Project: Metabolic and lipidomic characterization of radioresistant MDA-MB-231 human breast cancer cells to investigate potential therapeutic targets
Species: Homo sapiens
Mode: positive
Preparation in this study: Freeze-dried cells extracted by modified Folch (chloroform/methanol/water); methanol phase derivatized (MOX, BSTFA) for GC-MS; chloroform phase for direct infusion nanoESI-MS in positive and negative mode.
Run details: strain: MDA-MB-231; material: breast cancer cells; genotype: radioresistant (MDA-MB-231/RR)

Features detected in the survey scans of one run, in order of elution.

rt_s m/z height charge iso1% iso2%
40 579.9 2.2e4 - - -
40 754.5 1.9e4 - - -
41 508.8 3.2e4 - - -
41 1037.6 2.6e4 - - -
41 671.0 2.1e4 - - -
41 943.9 2.1e4 1 72 -
41 575.6 2.1e4 - - -
41 613.6 2.0e4 - - -
41 1055.6 1.9e4 - - -
41 1053.8 1.8e4 - - -
41 574.7 1.7e4 - - -
41 768.5 3.3e4 - - -
41 895.8 2.8e4 - - -
41 805.5 2.6e4 - - -
41 706.5 2.5e4 - - -
41 794.4 2.1e4 - - -
41 894.6 1.8e4 - - -
41 716.2 1.8e4 - - -
41 637.0 1.8e4 - - -
41 508.7 3.2e4 - - -
41 810.6 2.9e4 - - -
41 613.2 2.8e4 - - -
41 810.3 2.5e4 - - -
41 537.1 2.5e4 - - -
41 780.4 2.4e4 - - -
41 686.0 2.3e4 - - -
41 635.0 2.0e4 - - -
41 794.1 1.9e4 - - -
41 824.9 1.9e4 - - -
41 683.9 1.9e4 - - -
41 830.5 2.7e4 1 81 -
41 641.2 2.5e4 - - -
41 773.7 2.2e4 - - -
41 677.1 2.0e4 - - -
41 616.0 2.0e4 - - -
41 1056.9 1.8e4 - - -
41 834.7 1.8e4 - - -
41 599.1 1.7e4 - - -
41 688.2 1.7e4 - - -
41 1014.2 3.5e4 - - -
41 642.9 2.2e4 - - -
41 774.3 2.2e4 - - -
41 718.5 2.2e4 - - -
41 1039.2 2.1e4 - - -
41 533.2 2.1e4 - - -
41 807.5 2.1e4 - - -
41 1033.7 2.0e4 - - -
41 806.4 2.0e4 - - -
41 719.5 1.8e4 - - -
41 684.9 1.7e4 - - -
41 638.6 1.6e4 - - -
41 759.7 3.2e4 - - -
41 785.3 2.9e4 - - -
41 758.1 2.8e4 - - -
41 834.2 2.7e4 - - -
41 684.1 2.2e4 - - -
41 744.5 2.1e4 - - -
41 1008.5 2.1e4 - - -
41 813.0 1.9e4 - - -
41 807.0 1.8e4 - - -
41 467.1 1.8e4 - - -
41 1031.3 1.7e4 - - -
41 985.3 3.4e4 - - -
41 822.7 2.2e4 - - -
41 702.1 1.8e4 - - -
41 984.2 1.8e4 - - -
41 600.1 1.7e4 - - -
41 815.6 3.5e4 - - -
41 704.5 2.9e4 - - -
41 896.9 2.2e4 - - -
41 1168.5 2.2e4 1 78 -
41 485.0 2.1e4 - - -
41 687.1 2.1e4 - - -
41 563.8 2.0e4 - - -
41 1069.9 1.7e4 - - -
41 613.6 1.7e4 - - -
42 576.8 3.4e4 - - -
42 624.9 3.0e4 - - -
42 744.4 2.3e4 - - -
42 986.7 2.3e4 - - -
42 1040.1 1.9e4 - - -
42 672.0 1.9e4 - - -
42 795.2 1.9e4 - - -
42 596.7 1.8e4 - - -
42 567.0 1.8e4 - - -
42 1042.1 1.8e4 - - -
42 1072.0 1.7e4 - - -
42 982.6 1.7e4 - - -
42 823.1 2.7e4 - - -
42 805.6 2.5e4 - - -
42 796.6 2.4e4 - - -
42 798.8 2.3e4 - - -
42 586.2 2.1e4 - - -
42 840.7 2.0e4 - - -
42 842.5 2.0e4 1 86 -
42 1037.9 2.0e4 - - -
42 813.3 1.9e4 - - -
42 632.1 1.7e4 - - -
42 780.4 1.7e4 1 77 -
42 1020.3 1.7e4 - - -
